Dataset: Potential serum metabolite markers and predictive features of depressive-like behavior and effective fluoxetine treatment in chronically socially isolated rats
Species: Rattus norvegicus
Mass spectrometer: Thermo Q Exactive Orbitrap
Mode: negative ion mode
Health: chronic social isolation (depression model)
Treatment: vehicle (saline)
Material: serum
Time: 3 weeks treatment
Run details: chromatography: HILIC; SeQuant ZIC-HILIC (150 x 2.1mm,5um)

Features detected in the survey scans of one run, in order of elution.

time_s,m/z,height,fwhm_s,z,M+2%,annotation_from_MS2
19,61.9883,1.3e6,14,-,-,
33,89.0250,6.7e6,42,-,-,
47,244.9083,1.0e6,10,-,-,
47,246.9054,9.4e5,10,-,-,
51,279.1636,1.3e8,13,-,-,
51,265.1479,4.4e7,10,1,-,
51,294.1823,2.6e6,13,-,-,
51,337.2052,2.1e6,13,-,-,
51,307.1947,1.2e6,10,-,-,
51,367.2145,1.1e6,17,-,-,
51,381.2315,9.2e5,10,-,-,
51,310.1768,6.4e5,10,-,-,
54,397.2262,2.5e6,20,-,-,
57,230.9972,1.1e8,10,-,-,
57,201.0235,6.5e7,17,-,-,
57,151.0411,2.0e7,17,-,-,
57,325.1842,7.3e6,13,-,-,C18H29O3S-
57,311.1686,5.4e6,10,-,-,C17H27O3S-
57,217.0180,2.5e6,10,-,-,
57,339.1997,2.4e6,10,-,-,
57,335.2227,2.3e6,10,-,-,
57,209.1188,6.8e5,17,-,-,
57,355.2044,5.4e5,17,-,-,
61,129.0571,1.2e7,13,-,-,
61,181.0879,5.9e6,17,1,-,
61,112.9870,5.3e6,10,-,-,
61,131.0726,3.1e6,10,-,-,
61,178.0518,3.1e6,17,-,-,
61,375.1844,2.0e6,13,-,-,
61,165.0566,1.9e6,27,-,-,
61,351.2176,1.7e6,17,-,-,
61,279.1236,1.6e6,20,-,-,
61,137.0983,1.2e6,20,-,-,
61,297.1528,1.2e6,10,-,-,
61,91.0043,1.0e6,13,-,-,
61,245.0125,5.5e5,10,-,-,
64,197.8086,1.7e6,10,-,-,
64,172.9922,1.7e6,10,-,-,
64,195.8115,1.4e6,10,-,-,
64,199.8057,8.0e5,10,-,-,
